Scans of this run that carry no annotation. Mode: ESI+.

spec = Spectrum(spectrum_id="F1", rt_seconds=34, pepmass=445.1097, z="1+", peaks=[(86.0605, 11), (105.8699, 5), (110.9108, 7), (122.9247, 86), (124.9227, 61), (153.8995, 5), (190.9117, 10), (206.8862, 17), (208.8836, 30), (232.0341, 8), (245.1129, 11), (354.3274, 6), (385.0781, 8), (445.1094, 100)])

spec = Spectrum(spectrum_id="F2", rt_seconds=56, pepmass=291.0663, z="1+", peaks=[(144.9801, 3), (148.0607, 3), (159.0275, 100), (172.9762, 2), (174.0388, 12), (174.9912, 5), (175.0417, 8), (186.9904, 2), (193.0069, 2), (205.0019, 4), (273.0932, 3), (291.0695, 14)])

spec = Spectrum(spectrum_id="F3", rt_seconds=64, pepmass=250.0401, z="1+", peaks=[(135.0438, 4), (161.0232, 3), (163.0385, 3), (173.0231, 18), (179.0342, 2), (191.0338, 11), (209.0443, 100), (250.0400, 32)])

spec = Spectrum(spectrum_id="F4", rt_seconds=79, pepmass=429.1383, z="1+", peaks=[(132.9868, 4), (147.0394, 3), (161.0186, 15), (179.0974, 2), (217.0477, 13), (220.8089, 4), (231.0626, 2), (236.9980, 7), (237.0344, 26), (249.0732, 5), (249.8780, 2), (310.3330, 3), (328.2452, 2), (429.1361, 100)])

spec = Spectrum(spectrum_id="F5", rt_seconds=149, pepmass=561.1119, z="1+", peaks=[(98.9757, 54), (124.9908, 17), (143.0014, 49), (158.9963, 58), (161.0121, 22), (185.0120, 38), (201.0068, 53), (203.0230, 18), (219.0175, 100), (237.0280, 16), (243.0179, 29), (347.0631, 24), (369.0497, 26), (515.1069, 28)])

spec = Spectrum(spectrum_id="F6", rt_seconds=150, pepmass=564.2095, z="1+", peaks=[(86.0064, 10), (132.0113, 54), (187.1130, 6), (189.1275, 15), (199.1118, 13), (215.1063, 6), (217.1224, 40), (227.1064, 6), (245.1176, 10), (259.0777, 6), (348.1260, 100), (390.9191, 4), (415.3936, 4), (446.4824, 4)])

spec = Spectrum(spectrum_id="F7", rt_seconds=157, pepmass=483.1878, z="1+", peaks=[(84.8949, 1), (88.9075, 1), (277.0594, 1), (285.1107, 2), (289.1057, 3), (303.1195, 10), (321.1309, 17), (321.1660, 1), (447.1637, 1), (465.1716, 3), (483.1841, 100)])

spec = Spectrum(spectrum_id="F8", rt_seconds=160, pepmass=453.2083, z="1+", peaks=[(128.0344, 1), (181.9152, 1), (210.0839, 2), (215.0599, 1), (218.2290, 1), (219.0176, 3), (237.0274, 2), (275.0801, 4), (293.0903, 9), (304.1195, 1), (327.0980, 2), (362.7708, 1), (407.1224, 14), (453.2086, 100)])

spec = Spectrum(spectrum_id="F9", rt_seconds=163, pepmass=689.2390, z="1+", peaks=[(149.9409, 5), (231.0252, 5), (263.0526, 65), (288.3538, 6), (449.1205, 8), (449.1780, 100), (527.1592, 37), (629.1721, 6), (631.4863, 5)])

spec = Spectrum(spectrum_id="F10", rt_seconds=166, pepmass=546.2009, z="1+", peaks=[(120.9958, 13), (132.0114, 5), (138.0219, 36), (140.0685, 7), (199.1116, 46), (200.1193, 6), (215.1068, 6), (217.1220, 13), (227.1062, 5), (229.1223, 77), (230.1300, 100), (245.1166, 22), (261.0942, 14), (348.1249, 6)])

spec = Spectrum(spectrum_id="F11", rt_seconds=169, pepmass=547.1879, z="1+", peaks=[(140.0682, 70), (187.1112, 43), (209.0808, 27), (215.1065, 47), (217.1225, 58), (218.1257, 29), (229.1224, 100), (230.1296, 90), (231.1350, 29), (245.1169, 34), (246.1202, 34), (247.1333, 21), (248.1411, 27), (349.1106, 28)])

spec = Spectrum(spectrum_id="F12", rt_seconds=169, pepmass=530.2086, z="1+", peaks=[(138.0221, 24), (201.1271, 35), (213.1267, 55), (214.1311, 7), (219.1377, 10), (229.1219, 38), (231.1377, 68), (232.1451, 100), (247.1327, 30), (263.1107, 20), (265.1448, 25), (326.0153, 8), (367.1230, 8), (368.1245, 18)])

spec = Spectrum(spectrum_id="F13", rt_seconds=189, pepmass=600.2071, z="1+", peaks=[(85.0289, 5), (109.0286, 2), (122.0271, 19), (127.0388, 3), (146.0268, 2), (185.1324, 5), (187.0758, 3), (187.1112, 3), (213.1272, 76), (231.1377, 100), (249.1117, 69), (352.1571, 11), (370.0803, 3)])

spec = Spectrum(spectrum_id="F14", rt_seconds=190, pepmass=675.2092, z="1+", peaks=[(151.0386, 8), (199.1111, 10), (229.1221, 25), (265.1100, 11), (297.1025, 8), (327.1607, 6), (387.1807, 18), (419.1154, 8), (450.1347, 7), (451.1436, 100), (460.4797, 6), (504.1317, 6), (625.1730, 17), (675.2093, 60)])

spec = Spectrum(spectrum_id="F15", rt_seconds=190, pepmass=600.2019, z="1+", peaks=[(85.0289, 6), (122.0271, 24), (127.0386, 5), (185.1326, 4), (187.0759, 4), (189.0912, 4), (213.1271, 87), (219.1364, 3), (231.1376, 100), (249.1119, 65), (352.1580, 10), (378.6563, 3), (454.4551, 4), (515.9648, 4)])

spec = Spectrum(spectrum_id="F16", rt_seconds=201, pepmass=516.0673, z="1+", peaks=[(159.0438, 5), (187.1119, 3), (191.0701, 29), (215.1428, 62), (232.9893, 5), (233.1533, 100), (248.9838, 4), (251.0001, 4), (263.9713, 14), (265.0153, 5), (276.9793, 5), (277.9865, 7), (307.9971, 10), (309.0050, 6)])

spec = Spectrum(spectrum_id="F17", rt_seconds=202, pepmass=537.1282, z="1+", peaks=[(213.1270, 24), (217.0167, 29), (233.0116, 36), (235.0275, 91), (247.0274, 46), (251.0220, 28), (253.0378, 47), (253.1192, 39), (265.0380, 89), (293.0325, 33), (375.1231, 100), (393.0638, 92), (411.0753, 15), (415.1727, 23)])

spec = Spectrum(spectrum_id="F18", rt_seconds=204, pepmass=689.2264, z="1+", peaks=[(265.1101, 15), (292.2782, 4), (297.0995, 7), (327.1614, 10), (387.1818, 21), (391.1251, 5), (395.1140, 3), (451.1425, 100), (689.2247, 74)])

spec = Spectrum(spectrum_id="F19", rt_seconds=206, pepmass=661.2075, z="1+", peaks=[(85.0289, 8), (119.0864, 6), (163.0385, 10), (177.0546, 9), (181.0497, 10), (213.1276, 14), (231.1377, 12), (232.9229, 6), (233.1540, 6), (247.8071, 8), (435.1988, 12), (515.1525, 100), (528.5404, 6), (661.2059, 42)])

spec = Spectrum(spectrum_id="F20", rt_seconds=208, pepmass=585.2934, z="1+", peaks=[(105.0701, 2), (133.0648, 10), (177.0544, 11), (195.0650, 100), (199.1115, 2), (211.1115, 3), (217.1223, 3), (247.1325, 15), (585.2875, 56)])

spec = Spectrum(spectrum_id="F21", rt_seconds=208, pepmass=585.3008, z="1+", peaks=[(105.0703, 3), (133.0648, 10), (177.0544, 10), (195.0650, 100), (211.1118, 4), (229.1222, 2), (247.1325, 14)])

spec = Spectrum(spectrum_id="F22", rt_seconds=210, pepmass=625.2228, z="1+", peaks=[(121.1321, 3), (177.0546, 4), (181.0495, 17), (182.0532, 6), (201.1277, 8), (202.1303, 9), (217.0478, 10), (229.1224, 5), (230.1276, 3), (273.0709, 3), (361.0906, 6), (469.7432, 3), (625.2246, 100)])

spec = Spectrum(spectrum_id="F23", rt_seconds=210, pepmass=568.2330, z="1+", peaks=[(85.0291, 6), (133.0648, 8), (161.0597, 14), (167.0701, 60), (175.0752, 100), (181.0499, 18), (182.0530, 6), (187.0744, 13), (191.0703, 12), (193.0858, 62), (281.1171, 7), (321.1115, 8), (341.1381, 18), (353.1382, 9)])

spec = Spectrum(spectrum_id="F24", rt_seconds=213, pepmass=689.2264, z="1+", peaks=[(177.0559, 3), (265.1099, 11), (272.0891, 4), (273.0934, 4), (297.1001, 7), (328.1678, 4), (387.1817, 19), (391.1207, 4), (451.1429, 100), (582.8592, 3), (625.0799, 5), (625.1750, 59), (657.2000, 20)])

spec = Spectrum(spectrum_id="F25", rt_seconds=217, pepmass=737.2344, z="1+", peaks=[(79.0590, 4), (86.8956, 4), (131.0864, 5), (153.0156, 4), (181.0489, 26), (201.1273, 15), (215.1421, 21), (217.0480, 20), (231.1385, 7), (269.9856, 4), (361.0880, 13), (677.9095, 6), (737.2408, 100)])

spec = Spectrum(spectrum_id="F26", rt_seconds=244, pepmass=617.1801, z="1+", peaks=[(85.0295, 6), (95.0311, 4), (95.0390, 5), (111.9780, 4), (191.0705, 8), (197.0219, 14), (199.0375, 10), (229.0468, 100), (231.0638, 14), (356.1373, 5), (373.0692, 12), (405.0943, 16), (430.7291, 5), (437.1204, 33)])

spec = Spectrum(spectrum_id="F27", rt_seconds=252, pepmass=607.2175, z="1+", peaks=[(90.1163, 4), (91.9465, 5), (159.0443, 11), (191.0708, 19), (269.7797, 4), (270.8610, 4), (410.1324, 14), (433.2308, 4), (607.2129, 100)])

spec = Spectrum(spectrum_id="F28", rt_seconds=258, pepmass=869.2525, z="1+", peaks=[(125.1648, 5), (197.0211, 25), (198.0297, 11), (199.0370, 10), (229.0467, 100), (231.0629, 17), (373.0691, 44), (377.1017, 7), (405.0934, 70), (423.1028, 9), (437.1210, 89), (455.1323, 52), (633.4711, 6)])

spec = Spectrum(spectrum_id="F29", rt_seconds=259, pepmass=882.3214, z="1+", peaks=[(127.8395, 3), (159.0441, 14), (189.0543, 14), (190.0624, 7), (191.0702, 86), (207.0656, 6), (263.3000, 3), (365.1011, 22), (397.0752, 5), (397.1277, 100), (415.1383, 78), (793.7401, 3)])

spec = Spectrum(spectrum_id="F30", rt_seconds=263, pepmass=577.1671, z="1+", peaks=[(143.0467, 9), (191.0703, 7), (192.0391, 54), (202.0599, 100), (205.0470, 15), (207.0656, 4), (229.0472, 12), (294.0853, 4), (343.1162, 5), (371.1096, 7), (397.0897, 4), (398.0981, 10), (442.4839, 3), (577.1689, 12)])

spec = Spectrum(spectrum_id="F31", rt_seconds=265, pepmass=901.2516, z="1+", peaks=[(197.0217, 26), (198.0295, 12), (199.0365, 8), (229.0467, 100), (231.0636, 17), (373.0688, 15), (405.0965, 18), (423.1082, 9), (424.7887, 8), (428.2532, 7), (437.1217, 64), (455.1316, 61), (469.1107, 19), (726.7751, 7)])

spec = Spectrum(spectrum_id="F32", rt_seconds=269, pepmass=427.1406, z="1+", peaks=[(105.0703, 8), (133.0648, 20), (159.0439, 24), (161.0235, 9), (161.0596, 100), (189.0545, 22), (191.0701, 52), (193.0496, 9), (203.0695, 14), (207.0648, 15), (221.0806, 66), (363.0863, 11), (395.1146, 10), (427.1390, 21)])

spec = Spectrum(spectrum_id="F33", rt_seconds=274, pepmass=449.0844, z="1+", peaks=[(91.0549, 4), (147.0439, 13), (148.0475, 8), (165.0553, 4), (175.0388, 30), (176.0421, 24), (193.0495, 32), (194.0527, 25), (207.0650, 100), (208.0682, 85), (243.0265, 15), (364.0887, 5), (405.0933, 4), (449.0821, 8)])

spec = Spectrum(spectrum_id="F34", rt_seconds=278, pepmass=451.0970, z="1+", peaks=[(124.0134, 6), (188.0442, 10), (202.0599, 100), (214.0243, 12), (228.0388, 16), (229.0470, 16), (245.0418, 23), (245.0781, 12), (246.0498, 61), (375.0819, 10), (391.1147, 16), (407.1098, 35), (419.1154, 55), (451.0957, 25)])

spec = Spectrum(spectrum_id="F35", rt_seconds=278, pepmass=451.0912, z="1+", peaks=[(198.0285, 13), (202.0599, 100), (228.0388, 23), (229.0463, 22), (244.0337, 15), (245.0421, 56), (245.0786, 33), (246.0500, 72), (319.0940, 16), (387.0836, 13), (391.1154, 29), (407.1105, 41), (419.1131, 91), (451.0952, 32)])

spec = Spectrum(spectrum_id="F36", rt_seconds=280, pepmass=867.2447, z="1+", peaks=[(197.0214, 13), (198.0289, 4), (199.0374, 5), (229.0469, 100), (229.0688, 7), (231.0631, 8), (310.2024, 4), (373.0674, 7), (377.0998, 4), (391.1165, 7), (405.0960, 11), (423.1044, 8), (437.1205, 38), (455.1315, 33)])

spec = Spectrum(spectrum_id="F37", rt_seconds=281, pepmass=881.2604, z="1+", peaks=[(198.0281, 3), (213.0517, 2), (217.0834, 4), (229.0469, 100), (231.0620, 3), (245.0782, 11), (391.1144, 26), (395.1458, 4), (419.1092, 7), (423.1413, 5), (435.1047, 3), (437.1203, 12), (451.1360, 27), (469.1479, 23)])

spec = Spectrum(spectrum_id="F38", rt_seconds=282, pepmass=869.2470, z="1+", peaks=[(171.0411, 6), (199.0367, 49), (203.0671, 8), (213.0510, 6), (229.0469, 100), (231.0626, 71), (247.0575, 7), (249.0731, 96), (310.2164, 6), (391.1145, 18), (437.1168, 9), (457.1461, 34), (781.2207, 6), (801.2637, 9)])

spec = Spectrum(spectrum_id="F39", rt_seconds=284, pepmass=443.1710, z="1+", peaks=[(159.0443, 5), (173.0234, 3), (177.0551, 5), (189.0546, 3), (191.0332, 3), (191.0699, 15), (199.0362, 6), (201.0529, 3), (205.0493, 22), (231.0624, 22), (235.0938, 100), (333.0743, 3), (411.1085, 11), (443.1678, 87)])

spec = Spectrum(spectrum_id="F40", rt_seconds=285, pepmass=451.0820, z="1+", peaks=[(213.0531, 4), (217.0827, 7), (245.0782, 20), (267.1019, 3), (359.0875, 7), (376.0925, 2), (387.0838, 29), (391.1147, 39), (391.1638, 2), (419.1097, 100)])

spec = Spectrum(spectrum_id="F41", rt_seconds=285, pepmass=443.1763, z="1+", peaks=[(159.0446, 5), (189.0552, 4), (191.0696, 10), (199.0360, 6), (205.0489, 7), (231.0630, 18), (235.0938, 100), (291.0637, 4), (319.0610, 4), (333.0771, 5), (351.0887, 4), (379.0837, 4), (393.0975, 6), (411.1071, 7)])

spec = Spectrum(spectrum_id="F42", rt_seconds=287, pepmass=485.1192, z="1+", peaks=[(201.1630, 5), (202.1660, 5), (231.0971, 28), (245.0211, 100), (247.0372, 15), (343.1486, 7), (389.0432, 7), (405.1477, 11), (407.0924, 6), (421.0688, 44), (435.0861, 6), (453.0943, 46), (470.8862, 5), (477.8483, 6)])

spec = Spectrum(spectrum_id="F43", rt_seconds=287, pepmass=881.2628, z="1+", peaks=[(197.0206, 20), (198.0282, 9), (199.0366, 9), (229.0469, 100), (231.0630, 12), (373.0676, 7), (377.0993, 5), (391.1164, 10), (405.0944, 13), (419.1108, 5), (435.1031, 21), (437.1206, 50), (451.1361, 17), (469.1464, 35)])

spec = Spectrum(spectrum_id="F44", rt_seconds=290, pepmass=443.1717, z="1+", peaks=[(159.0440, 5), (165.0186, 5), (189.0551, 4), (191.0337, 4), (191.0703, 8), (199.0368, 6), (203.0345, 5), (205.0498, 18), (231.0636, 12), (235.0939, 100), (263.0690, 4), (379.0816, 5), (411.1052, 5), (443.1733, 5)])

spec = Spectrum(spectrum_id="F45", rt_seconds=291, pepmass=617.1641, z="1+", peaks=[(149.0591, 7), (159.0435, 33), (160.0520, 12), (177.0545, 18), (189.0551, 14), (190.0628, 20), (191.0702, 100), (192.0780, 32), (203.0341, 16), (205.0491, 10), (206.0572, 8), (207.0653, 11), (323.0872, 6), (412.1121, 9)])

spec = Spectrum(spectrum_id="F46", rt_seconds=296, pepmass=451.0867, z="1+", peaks=[(78.8773, 5), (175.0385, 7), (189.0546, 75), (202.0595, 41), (215.1085, 8), (217.0828, 10), (245.0788, 32), (262.0816, 20), (391.1155, 13), (410.1668, 14), (451.0908, 100)])

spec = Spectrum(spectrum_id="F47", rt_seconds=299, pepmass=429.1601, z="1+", peaks=[(147.0438, 12), (159.0439, 36), (173.0231, 10), (175.0388, 24), (189.0544, 35), (190.0622, 28), (191.0340, 11), (191.0700, 100), (193.0493, 21), (205.0492, 39), (207.0649, 38), (221.0804, 32), (365.1016, 24), (397.1277, 27)])

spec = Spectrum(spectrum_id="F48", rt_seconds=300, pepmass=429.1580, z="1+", peaks=[(159.0439, 30), (161.0594, 8), (175.0388, 9), (189.0545, 34), (190.0623, 29), (191.0701, 100), (193.0862, 6), (205.0488, 7), (207.0649, 7), (221.0806, 31), (337.1073, 5), (347.0921, 6), (365.1014, 22), (397.1278, 32)])

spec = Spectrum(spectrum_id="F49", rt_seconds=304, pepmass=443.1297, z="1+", peaks=[(161.0593, 20), (189.0545, 58), (191.0713, 15), (193.0863, 23), (205.0493, 19), (221.0807, 100), (235.0948, 19), (263.0699, 12), (291.0669, 11), (319.0605, 22), (319.0972, 18), (323.0907, 21), (347.0915, 23), (351.0858, 74)])

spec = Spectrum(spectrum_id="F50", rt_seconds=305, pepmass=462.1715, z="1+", peaks=[(147.0439, 10), (165.0545, 3), (175.0389, 28), (193.0495, 22), (207.0651, 100), (221.0817, 3)])

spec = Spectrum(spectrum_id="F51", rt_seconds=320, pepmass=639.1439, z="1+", peaks=[(137.1542, 4), (144.0714, 4), (154.0117, 4), (202.2037, 4), (227.0314, 68), (228.0390, 78), (229.0468, 100), (370.3274, 5), (433.0894, 9), (639.1393, 6)])

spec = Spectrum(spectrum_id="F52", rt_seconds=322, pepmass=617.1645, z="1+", peaks=[(173.0246, 11), (175.0402, 9), (191.0337, 14), (205.0492, 100), (206.0567, 13), (207.0650, 42), (233.0458, 5), (247.0768, 5), (307.0971, 6), (319.0617, 10), (335.0909, 57), (347.0573, 9), (361.0692, 6), (379.0789, 20)])

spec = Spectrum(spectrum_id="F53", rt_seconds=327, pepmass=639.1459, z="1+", peaks=[(110.0296, 6), (112.9736, 5), (127.8687, 5), (227.0318, 26), (228.0389, 78), (229.0467, 100), (230.9891, 6), (359.7989, 6), (390.1050, 18), (433.7720, 7), (476.9239, 6), (542.2766, 7)])

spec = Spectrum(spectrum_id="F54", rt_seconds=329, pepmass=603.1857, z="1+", peaks=[(119.0855, 2), (159.0439, 34), (175.0387, 2), (189.0545, 25), (191.0700, 100), (259.0757, 2), (317.0805, 2), (365.1010, 11), (397.1263, 12)])

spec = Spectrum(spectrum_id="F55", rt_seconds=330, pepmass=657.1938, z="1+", peaks=[(197.0207, 17), (213.0520, 34), (217.0833, 54), (229.0467, 37), (245.0781, 100), (305.0809, 6), (419.1092, 14), (423.1421, 14), (435.1079, 9), (451.1362, 17), (533.1107, 6), (593.1414, 18), (625.1658, 11), (657.1923, 46)])

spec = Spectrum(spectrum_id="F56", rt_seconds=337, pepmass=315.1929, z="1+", peaks=[(75.0365, 4), (84.9602, 11), (95.0862, 6), (176.9005, 8), (194.9112, 7), (224.9221, 6), (250.9012, 19), (268.9116, 13), (279.2312, 9), (310.1258, 5), (310.1634, 6), (315.1927, 100)])

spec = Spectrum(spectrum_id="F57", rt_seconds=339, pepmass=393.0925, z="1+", peaks=[(149.0231, 1), (150.0264, 2), (245.0588, 1), (273.0530, 1), (277.0844, 3), (301.0482, 2), (305.0802, 13), (306.0860, 2), (329.0417, 2), (333.0750, 10), (337.1054, 2), (361.0704, 15), (365.0999, 2), (393.0940, 100)])

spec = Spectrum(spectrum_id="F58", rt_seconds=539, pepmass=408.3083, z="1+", peaks=[(81.0191, 79), (94.0267, 38), (122.0577, 6), (136.0732, 8), (150.0889, 17), (164.1043, 15), (178.1200, 15), (192.1360, 15), (206.1147, 4), (206.1517, 14), (221.1745, 22), (248.1624, 8), (250.1773, 100), (266.1729, 26)])

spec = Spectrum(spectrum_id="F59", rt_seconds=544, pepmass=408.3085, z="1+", peaks=[(81.0191, 97), (94.0269, 26), (136.0731, 9), (150.0897, 17), (164.1046, 13), (178.1208, 20), (192.1362, 13), (206.1525, 10), (221.1757, 26), (236.1637, 9), (250.1775, 100), (266.1740, 18), (310.1485, 10), (310.1818, 8)])

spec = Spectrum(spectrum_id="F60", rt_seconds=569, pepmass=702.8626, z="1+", peaks=[(90.9771, 51), (158.9639, 61), (226.9512, 100), (294.9371, 3), (310.1597, 3), (362.9250, 13), (430.9153, 3), (437.4011, 2), (588.5751, 3)])

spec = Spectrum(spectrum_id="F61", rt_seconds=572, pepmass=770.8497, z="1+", peaks=[(90.9771, 54), (158.9640, 76), (225.1324, 4), (226.9512, 100), (286.2568, 4), (294.9391, 7), (362.9267, 19), (430.9158, 4), (458.8406, 4)])

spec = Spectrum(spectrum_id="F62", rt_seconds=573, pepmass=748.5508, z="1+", peaks=[(145.1018, 4), (147.0807, 3), (159.1170, 4), (161.0953, 4), (161.1327, 9), (175.1110, 4), (175.1471, 4), (185.1323, 5), (189.1267, 8), (198.1032, 4), (203.1433, 29), (213.1270, 17), (221.8386, 3), (231.1378, 100)])

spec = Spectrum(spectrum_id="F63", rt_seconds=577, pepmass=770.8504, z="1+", peaks=[(90.9771, 49), (158.9639, 54), (226.9512, 100), (310.1594, 3), (362.9260, 14), (430.9130, 4), (656.1465, 2), (747.1560, 2)])

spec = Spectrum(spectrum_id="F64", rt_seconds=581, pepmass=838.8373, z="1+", peaks=[(90.9771, 40), (139.9497, 2), (158.9639, 70), (226.9511, 100), (246.0641, 3), (294.9377, 4), (310.1622, 3), (362.9264, 19), (430.9151, 13)])

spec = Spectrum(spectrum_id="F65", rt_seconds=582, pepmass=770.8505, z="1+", peaks=[(90.9771, 53), (158.9640, 60), (179.1137, 2), (226.9512, 100), (294.9383, 2), (362.9259, 16), (430.9132, 5), (541.3492, 2)])

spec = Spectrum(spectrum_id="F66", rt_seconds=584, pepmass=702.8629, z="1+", peaks=[(90.9771, 45), (158.9639, 56), (226.9512, 100), (294.9393, 3), (362.9257, 13), (430.9131, 3)])

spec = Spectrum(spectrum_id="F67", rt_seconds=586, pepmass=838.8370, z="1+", peaks=[(90.9771, 43), (158.9640, 62), (226.9513, 100), (294.9392, 4), (362.9263, 16), (430.9153, 7)])

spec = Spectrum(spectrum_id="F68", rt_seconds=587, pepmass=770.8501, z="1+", peaks=[(90.9771, 50), (158.9640, 63), (226.9513, 100), (294.9379, 2), (362.9248, 12), (430.9127, 5)])

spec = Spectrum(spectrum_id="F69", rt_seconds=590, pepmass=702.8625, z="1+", peaks=[(90.9770, 50), (158.9639, 61), (226.9512, 100), (294.9384, 3), (362.9260, 12), (430.9135, 3)])

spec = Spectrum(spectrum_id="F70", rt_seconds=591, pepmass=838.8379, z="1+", peaks=[(90.9771, 40), (158.9640, 62), (226.9512, 100), (294.9400, 4), (362.9250, 19), (430.9135, 11), (764.3270, 2)])

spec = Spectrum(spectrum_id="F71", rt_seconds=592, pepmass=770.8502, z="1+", peaks=[(90.9771, 45), (158.9640, 62), (226.9513, 100), (294.9377, 2), (362.9258, 15), (430.9128, 4)])

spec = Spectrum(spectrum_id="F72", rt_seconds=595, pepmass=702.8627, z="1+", peaks=[(90.9771, 48), (158.9639, 58), (226.9512, 100), (294.9383, 2), (362.9258, 13)])

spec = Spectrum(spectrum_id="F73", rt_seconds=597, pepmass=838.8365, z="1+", peaks=[(90.9770, 39), (158.9638, 62), (226.9511, 100), (294.9394, 3), (362.9257, 21), (430.9134, 13)])

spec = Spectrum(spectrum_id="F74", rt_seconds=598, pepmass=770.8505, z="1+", peaks=[(90.9771, 47), (158.9641, 62), (226.9514, 100), (294.9373, 2), (362.9254, 15), (430.9137, 6)])

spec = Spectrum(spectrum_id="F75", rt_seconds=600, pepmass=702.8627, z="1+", peaks=[(90.9771, 48), (158.9640, 60), (226.9513, 100), (294.9391, 3), (362.9260, 13), (430.9133, 3)])

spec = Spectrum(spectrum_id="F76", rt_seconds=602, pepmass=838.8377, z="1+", peaks=[(90.9771, 50), (91.9523, 3), (158.9640, 57), (226.9513, 100), (294.9374, 3), (357.9175, 2), (362.9265, 16), (430.9124, 10)])

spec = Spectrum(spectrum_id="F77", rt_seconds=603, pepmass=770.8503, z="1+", peaks=[(90.9771, 56), (158.9640, 63), (226.9513, 100), (294.9393, 4), (362.9268, 15), (430.9145, 7)])

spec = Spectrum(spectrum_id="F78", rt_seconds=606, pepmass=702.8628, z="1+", peaks=[(90.9771, 47), (158.9639, 60), (226.9513, 100), (294.9398, 3), (362.9261, 13), (430.9136, 3)])

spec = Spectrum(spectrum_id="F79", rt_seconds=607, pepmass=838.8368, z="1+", peaks=[(90.9771, 45), (158.9639, 64), (226.9512, 100), (294.9391, 3), (362.9250, 19), (430.9139, 11)])

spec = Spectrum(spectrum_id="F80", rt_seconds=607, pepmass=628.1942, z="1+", peaks=[(91.0578, 28), (149.0447, 10), (167.0553, 7), (223.0633, 49), (225.0426, 30), (227.0217, 8), (268.9779, 16), (281.0506, 11), (285.0093, 58), (299.0613, 36), (355.0693, 100), (359.0281, 17), (371.1007, 24), (429.0879, 9)])

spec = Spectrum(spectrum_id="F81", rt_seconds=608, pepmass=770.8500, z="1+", peaks=[(90.9771, 52), (158.9641, 64), (226.9512, 100), (294.9384, 3), (362.9251, 16), (430.9134, 5)])

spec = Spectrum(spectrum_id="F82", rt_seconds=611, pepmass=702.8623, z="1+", peaks=[(90.9771, 52), (158.9640, 62), (226.9513, 100), (294.9387, 3), (362.9261, 14), (430.9139, 3)])

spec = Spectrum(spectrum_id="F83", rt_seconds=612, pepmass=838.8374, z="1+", peaks=[(90.9771, 45), (158.9640, 57), (226.9513, 100), (294.9397, 3), (362.9259, 21), (430.9151, 12)])

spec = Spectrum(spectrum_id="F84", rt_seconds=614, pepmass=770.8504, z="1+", peaks=[(90.9771, 48), (158.9639, 60), (226.9512, 100), (294.9403, 2), (362.9267, 14), (430.9148, 7)])

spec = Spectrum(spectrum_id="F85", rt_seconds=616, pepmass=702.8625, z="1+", peaks=[(90.9771, 48), (158.9639, 63), (226.9512, 100), (294.9373, 3), (362.9254, 14), (430.9158, 3)])

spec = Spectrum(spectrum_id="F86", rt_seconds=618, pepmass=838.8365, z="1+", peaks=[(90.9771, 38), (158.9639, 59), (226.9513, 100), (294.9380, 3), (362.9256, 20), (407.1615, 2), (430.9141, 8)])

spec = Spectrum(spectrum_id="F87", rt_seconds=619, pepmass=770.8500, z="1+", peaks=[(90.9771, 47), (158.9639, 63), (226.9511, 100), (294.9388, 3), (362.9254, 14), (430.9134, 5)])

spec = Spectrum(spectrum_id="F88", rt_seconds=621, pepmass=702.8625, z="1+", peaks=[(90.9771, 46), (158.9639, 63), (226.9512, 100), (294.9388, 2), (362.9261, 14), (430.9142, 2)])

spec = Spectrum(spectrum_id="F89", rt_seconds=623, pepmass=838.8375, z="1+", peaks=[(90.9770, 43), (158.9639, 59), (226.9512, 100), (362.9258, 19), (430.9130, 10), (480.9237, 2), (564.9971, 2), (715.8477, 2)])

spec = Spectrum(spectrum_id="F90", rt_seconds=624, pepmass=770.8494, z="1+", peaks=[(90.9771, 50), (158.9639, 57), (226.9511, 100), (294.9374, 3), (362.9256, 14), (430.9130, 6)])

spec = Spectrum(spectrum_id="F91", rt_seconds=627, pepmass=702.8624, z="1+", peaks=[(90.9771, 51), (158.9639, 68), (226.9512, 100), (294.9389, 4), (362.9254, 15), (430.9127, 2)])

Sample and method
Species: Stachytarpheta cayennensis
MS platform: Q Exactive
Material: plant
Method: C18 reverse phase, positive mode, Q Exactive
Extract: methanol-water (4:1)
Latitude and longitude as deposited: 21.63 N, 158.04 W
Dataset: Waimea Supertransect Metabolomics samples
